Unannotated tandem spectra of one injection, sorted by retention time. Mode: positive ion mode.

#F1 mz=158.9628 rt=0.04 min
strong (>30%): 72.9316
medium (5-30%): 55.9269 56.9338 71.9232 73.9329

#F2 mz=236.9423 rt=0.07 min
strong (>30%): 72.9333 132.9035 150.9126
medium (5-30%): 55.9269 60.9810 71.9232 84.9555 104.9513 115.9146 120.9515 133.9055 134.8971 149.9013 151.9096 152.9100 168.9199
weak (<5%): 118.9212 122.9467 127.8871 134.1235 138.9627 220.8415

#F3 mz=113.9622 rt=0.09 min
strong (>30%): 55.9300 72.9316
medium (5-30%): 57.9248 67.9212 70.9357 71.9215
weak (<5%): 58.9008 76.9346 89.9302

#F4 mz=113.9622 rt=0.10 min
strong (>30%): 55.9300 72.9246
medium (5-30%): 63.9224 65.9191 71.9528 74.9357
weak (<5%): 56.9616 57.9295 73.9294

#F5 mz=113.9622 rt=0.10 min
strong (>30%): 55.9254 72.9316
medium (5-30%): 53.9310 56.9585 57.9295 60.9969 63.9192 73.9452 74.9339
weak (<5%): 59.9276 65.9208

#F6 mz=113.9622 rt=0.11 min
strong (>30%): 55.9284 72.9333
medium (5-30%): 56.9307 61.0033 61.9210 63.9175 72.0413 73.9329 85.0065 86.0056

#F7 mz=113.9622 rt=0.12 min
strong (>30%): 56.9585 72.9316 74.9339
medium (5-30%): 55.9300 61.9516

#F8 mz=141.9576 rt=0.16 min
strong (>30%): 60.9794 62.9738
medium (5-30%): 55.9269 59.9197 61.9210 72.9316 84.9235
weak (<5%): 53.9370 56.9354 57.9279 71.9215 83.9270

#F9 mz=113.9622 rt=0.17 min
strong (>30%): 55.9269 61.9210 72.9333
medium (5-30%): 56.9585 57.9123 61.0065 71.9198
weak (<5%): 80.9212 82.9214

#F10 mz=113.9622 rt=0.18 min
strong (>30%): 55.9254 71.9250 72.9316
medium (5-30%): 56.9307 61.9162 62.9591 73.9294
weak (<5%): 57.9264 65.9142 74.9321

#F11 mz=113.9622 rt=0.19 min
strong (>30%): 55.9269 72.9316
medium (5-30%): 54.9305 56.9261 59.9276 61.9210 65.9208 71.9163 76.9238

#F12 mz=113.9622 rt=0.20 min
strong (>30%): 55.9269 72.9351
medium (5-30%): 56.9292 57.9279 61.0065 113.9600
weak (<5%): 54.9290 57.0311 59.9213 80.9285 89.9283

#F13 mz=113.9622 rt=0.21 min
strong (>30%): 55.9269 72.9316
medium (5-30%): 57.9357 61.9226 63.9192 65.0332 73.9346
weak (<5%): 56.9554 58.0526 66.9248 71.9232

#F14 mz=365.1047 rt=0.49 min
strong (>30%): 72.9333 86.9475 99.0007 102.9962 110.9504 113.9382 114.9451 126.9470 129.0165 139.9558 140.9598 142.9394
medium (5-30%): 69.0287 81.0316 82.9494 94.9526 109.0126 113.0140 117.0011 131.9498 132.9624 144.9573

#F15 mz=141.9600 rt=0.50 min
strong (>30%): 55.9254 59.9229 60.9794 61.9258 67.9280 68.9267 72.9333
medium (5-30%): 51.9330 56.9369 57.9279 62.9754 69.9276 70.9409 71.9302 84.0751
weak (<5%): 58.0526 58.9542 75.0207

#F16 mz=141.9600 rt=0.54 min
strong (>30%): 55.9269 59.9229 60.9794 62.9738 67.9263 68.0427
medium (5-30%): 51.0154 53.9280 56.9369 57.9279 58.9306 61.9226 69.9242 70.9529 71.9250 72.9351 81.0298 84.0770 84.9348 90.9265 102.9443 118.9658

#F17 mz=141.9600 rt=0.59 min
strong (>30%): 55.9284 59.9276 60.9794 62.9770 72.9333 86.9570
medium (5-30%): 53.9355 56.9338 57.9279 61.9210 63.9224 65.0332 67.9297 68.9403 71.9250 74.9286 75.9452 79.0490 84.9329 88.9008 89.0378 90.9128

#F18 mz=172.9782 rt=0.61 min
strong (>30%): 72.9316
medium (5-30%): 55.9284 56.9354 71.9250
weak (<5%): 62.9770 77.0334

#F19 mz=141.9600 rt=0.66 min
strong (>30%): 59.9229 60.9810 62.9770
medium (5-30%): 55.9239 56.9323 57.9279 62.0080 67.9297 69.9310 70.9529 71.9232 72.9333 76.0219 78.0406 115.0570

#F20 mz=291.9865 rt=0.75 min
strong (>30%): 55.9269 72.9316
medium (5-30%): 56.9323 68.9369 71.0116 71.9146 74.9481 81.0316 82.9512 83.9232 87.9598 89.9399 94.0197 94.9546 109.0169 110.9526 113.9382 121.0235 126.9447 128.9677 131.9475 140.9647

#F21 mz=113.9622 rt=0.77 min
strong (>30%): 55.9254 59.9878 72.9316
medium (5-30%): 56.9307 57.9279 61.9999 63.0192 74.0015 74.9304
weak (<5%): 61.0017 71.9389

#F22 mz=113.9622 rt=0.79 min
strong (>30%): 55.9269 72.9333
medium (5-30%): 53.9370 57.9248 60.9969 62.0048 63.0209 63.9421 71.9163 74.0121

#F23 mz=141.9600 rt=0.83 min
strong (>30%): 55.9254 59.9260 60.9762 67.9229 72.9368
medium (5-30%): 53.9340 61.9178 62.9770 69.9208 74.0103 83.9232 90.9128

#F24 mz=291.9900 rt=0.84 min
strong (>30%): 55.9269 72.9333
medium (5-30%): 56.9354 69.9447 70.9547 74.9215 77.0352 81.0298 82.9550 85.9373 90.9460 91.0495 110.9504 113.9360 114.9473 115.9521 125.9691 126.9447 128.9514 140.9647 142.9394 152.9049

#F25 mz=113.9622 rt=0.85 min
strong (>30%): 72.9316
medium (5-30%): 55.9284 74.0068 74.9304 85.0065 86.0094
weak (<5%): 54.9350 56.9276 57.9248 60.9937

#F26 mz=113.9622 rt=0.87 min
strong (>30%): 72.9333
medium (5-30%): 55.9269 56.9570 61.0001 62.0080
weak (<5%): 59.9926 62.9624 74.0086 78.9380 85.0065

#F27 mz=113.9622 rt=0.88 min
strong (>30%): 55.9269 72.9316
medium (5-30%): 60.9985 61.9226 68.9913 73.9329 85.0065 87.0181
weak (<5%): 56.0601 56.9292 57.9279 65.9208 70.9564 86.0113

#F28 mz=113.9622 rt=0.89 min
strong (>30%): 55.9269 72.9316
medium (5-30%): 56.9508 57.9170 61.0001 71.9198 81.0335 87.0219
weak (<5%): 62.0064

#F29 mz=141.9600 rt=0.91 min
strong (>30%): 55.9269 56.9369 59.9245 60.9810 62.9754 67.9314 68.9335 72.9368
medium (5-30%): 57.9341 61.9242 71.9250 75.9381 83.9213 98.0137 101.9543

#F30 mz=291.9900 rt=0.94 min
strong (>30%): 72.9316
medium (5-30%): 55.9254 56.9369 69.9447 77.0316 81.0261 82.9550 86.9494 87.9579 94.9546 110.9526 113.9404 118.9212 127.8639 128.9444 131.9475 140.9647 160.9165 161.0853 190.8872 204.8237
weak (<5%): 84.9555

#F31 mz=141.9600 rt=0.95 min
strong (>30%): 55.9300 59.9229 60.9825 62.9738 67.9263 72.9298 90.9109
medium (5-30%): 56.9369 57.9232 61.9210 64.9376 66.9332 68.9386 69.9293 70.9391 71.9250 82.9270 84.9348 89.0320 102.0452 115.0505 120.9695

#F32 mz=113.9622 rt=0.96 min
strong (>30%): 55.9300 72.9333
medium (5-30%): 56.9307 57.9279 61.9274 71.9354 73.9329 74.9339

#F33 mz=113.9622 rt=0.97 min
strong (>30%): 55.9300 72.9298
medium (5-30%): 56.9199 57.9248 59.9910 60.9985 62.0096 63.0127 63.9208 66.0305 70.9374 71.9354 74.0121 76.9974 109.0020

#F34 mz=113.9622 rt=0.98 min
strong (>30%): 55.9315 72.9316
medium (5-30%): 57.9201 59.9878 63.0127 71.9250 74.0103 75.0136
weak (<5%): 56.9215 85.0027

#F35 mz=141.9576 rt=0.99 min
strong (>30%): 59.9260 60.9810 62.9754 66.9349 67.9280 72.9333
medium (5-30%): 55.9239 56.9292 57.9264 61.9210 65.9324 68.9301 69.9379 73.9346 89.0340 90.9070 102.0452 115.0548 127.0462 128.0653

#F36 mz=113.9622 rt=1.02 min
strong (>30%): 55.9269 61.9194 72.9298
medium (5-30%): 54.9275 56.9261 61.0001 73.9276 74.0667 81.9368 86.0113
weak (<5%): 57.9217 59.9150 62.9559 63.9224 71.9250 74.9339 85.0046

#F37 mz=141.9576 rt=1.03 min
strong (>30%): 60.9810 62.9754
medium (5-30%): 55.9269 56.9385 59.9197 67.9297 69.9293 72.9316 86.9570
weak (<5%): 53.9295 57.9279 61.9226 68.9318 74.0121 75.0065 83.9232 89.0417 99.0150

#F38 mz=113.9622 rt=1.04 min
strong (>30%): 55.9239 57.9279 72.9333
medium (5-30%): 62.0032 63.9126 73.9311 74.9304 85.0046 86.0169 87.0143
weak (<5%): 59.9229 60.9985

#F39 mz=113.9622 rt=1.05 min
strong (>30%): 55.9269 71.9215 72.9333
medium (5-30%): 57.9295 58.9243 59.9958 61.0049 62.0096 63.0160 63.9208 73.9311 83.9870 86.0056
weak (<5%): 83.0183 87.0200

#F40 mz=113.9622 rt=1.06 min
strong (>30%): 55.9239 72.9316
medium (5-30%): 50.0060 56.9276 57.9310 60.9953 61.9226 63.0192 71.9285 73.9294 86.0094 87.9291

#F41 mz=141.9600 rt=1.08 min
strong (>30%): 60.9762 62.9803
medium (5-30%): 51.9286 55.9284 57.9232 59.9260 61.9210 67.9297 69.9259 72.9316 83.9251 86.0568 102.0411

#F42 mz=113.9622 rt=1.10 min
strong (>30%): 55.9284 72.9298
medium (5-30%): 54.9290 56.9307 57.9295 59.9942 61.0033 62.0128 71.9267 74.0086 82.9251 102.9506

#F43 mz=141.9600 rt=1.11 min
strong (>30%): 59.9245 60.9825
medium (5-30%): 55.9254 56.9354 57.9139 61.9210 62.9738 64.9409 67.9297 69.9259 70.9581 72.9316 83.9176
weak (<5%): 58.9353 68.9301 69.0661 74.0156 75.9434 78.0352 78.9926 98.0157

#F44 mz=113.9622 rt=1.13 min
strong (>30%): 55.9269 72.9351 101.8923
medium (5-30%): 50.0045 57.9326 61.9274 71.9354
weak (<5%): 59.9958 61.0017 63.0144

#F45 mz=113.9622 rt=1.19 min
strong (>30%): 55.9269 60.9170 72.9333
medium (5-30%): 57.9248 59.9942 62.0080 63.0192 64.0206 76.9167
weak (<5%): 71.9371 74.0103 74.9339 85.0008

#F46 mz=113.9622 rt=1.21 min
strong (>30%): 55.9284 72.9333
medium (5-30%): 54.9350 57.9295 59.9942 61.0001 61.9210 63.9208 74.0138 74.9268 86.0150

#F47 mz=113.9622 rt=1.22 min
strong (>30%): 55.9193 72.9316
medium (5-30%): 57.9248 59.9308 61.0033 62.0096 62.9608 73.9311 97.8962
weak (<5%): 54.9305 77.9358 90.9011 92.9336

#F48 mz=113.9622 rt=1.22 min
strong (>30%): 55.9269 72.9316
medium (5-30%): 57.9279 59.0642 59.9229 60.9985 62.0064 62.9591 65.9175 71.9389 73.9294 77.0298
weak (<5%): 56.9292 86.0150

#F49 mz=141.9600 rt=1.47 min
strong (>30%): 55.9269 59.9213 60.9794 62.9770 72.9298
medium (5-30%): 56.9276 57.9232 61.9226 65.9324 67.9297 68.9352 70.9460 75.0828 76.0255 82.9438 89.0320 98.9600 115.0505 128.0607

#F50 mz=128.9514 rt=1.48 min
strong (>30%): 55.9284 57.9248 71.9232 72.9316 82.9270
medium (5-30%): 53.9355 59.9213 60.9794 68.9301 77.0298 79.9338 81.9331 85.0084
weak (<5%): 51.0271 56.9276 69.9327 70.9323 74.0156 74.9339 83.9382 87.0181 89.9380

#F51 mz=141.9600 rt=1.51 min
strong (>30%): 55.9300 59.9245 60.9778 62.9770 72.9298
medium (5-30%): 51.9345 56.9323 57.9279 61.9194 67.9297 70.9305 74.0068 77.0334 82.9382
weak (<5%): 65.9341 66.9332 69.9276 75.0030 84.9329 85.9373 90.9109 115.0505

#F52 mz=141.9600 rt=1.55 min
strong (>30%): 59.9213 60.9825 62.9851 72.9246
medium (5-30%): 55.9284 56.9354 61.9210 65.0332 67.9314 71.9232 74.0050 75.0154 77.0334 83.9251 84.9367 89.0378 90.9109 102.0494

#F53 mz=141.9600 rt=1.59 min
strong (>30%): 59.9213 60.9794 62.9786
medium (5-30%): 55.9284 56.9354 57.9341 61.9226 67.9314 68.9403 69.9242 70.9374 72.9333 73.9399 78.9944 83.9251 97.8962
weak (<5%): 66.9349 75.0154 77.0280 97.0276 101.0410 115.0527

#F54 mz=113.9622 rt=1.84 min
strong (>30%): 55.9254 59.9910 72.9316
medium (5-30%): 54.9305 57.9279 61.0017 62.0080 63.0127 70.9167 73.9311 76.9184 85.0027 86.0075
weak (<5%): 75.0136

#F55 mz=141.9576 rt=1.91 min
strong (>30%): 55.9254 57.9295 59.9229 60.9825 61.9242 62.9738 67.9297 71.9232 72.9298 90.9148
medium (5-30%): 56.9323 63.9241 64.9326 68.9335 69.9293 74.0103 77.9358 83.9251 84.9574

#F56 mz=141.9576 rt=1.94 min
strong (>30%): 59.9245 60.9810 62.9754
medium (5-30%): 55.9315 56.9354 64.9359 67.9297 72.9333
weak (<5%): 51.9345 57.9232 58.9369 61.9242 63.9224 68.9335 71.9232 75.0083 83.9232 99.0252

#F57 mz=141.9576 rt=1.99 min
strong (>30%): 55.9269 59.9213 60.9794 62.9754 90.9148
medium (5-30%): 57.9357 58.9275 67.9314 68.9318 69.9310 72.9316 83.9345 84.9348 115.0548 129.8452
weak (<5%): 61.9210 91.9813 125.0270

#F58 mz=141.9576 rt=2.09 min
strong (>30%): 59.9260 60.9810 62.9738
medium (5-30%): 55.9284 56.9338 57.9248 61.9242 63.9241 67.9347 68.9335 69.9293 71.9285 72.9351 74.0103 77.0352 83.9270 84.9367 90.9089 91.9204 115.0856 139.0520

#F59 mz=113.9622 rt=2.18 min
strong (>30%): 55.9284 56.9230 72.9316
medium (5-30%): 54.9275 57.9248 61.0001 62.0015 62.9526 63.9159 73.9311 84.9989 86.0094
weak (<5%): 76.9310

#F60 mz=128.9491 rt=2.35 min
strong (>30%): 55.9269 71.9215 72.9316 95.9482
medium (5-30%): 56.9369 57.9295 60.9825 63.0192 70.9340 73.0557 81.9294 83.9363
weak (<5%): 69.9327 74.0649 74.9392 90.8992

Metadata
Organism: Tasmannia piperita
Instrument: Xevo G2 XS Tof
Preparation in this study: Plant extract analysed by UPLC-QTOF (Xevo G2 XS) in data-dependent acquisition mode.
Material: plant extract
Method: collision energy ramp 45-60 V
Project: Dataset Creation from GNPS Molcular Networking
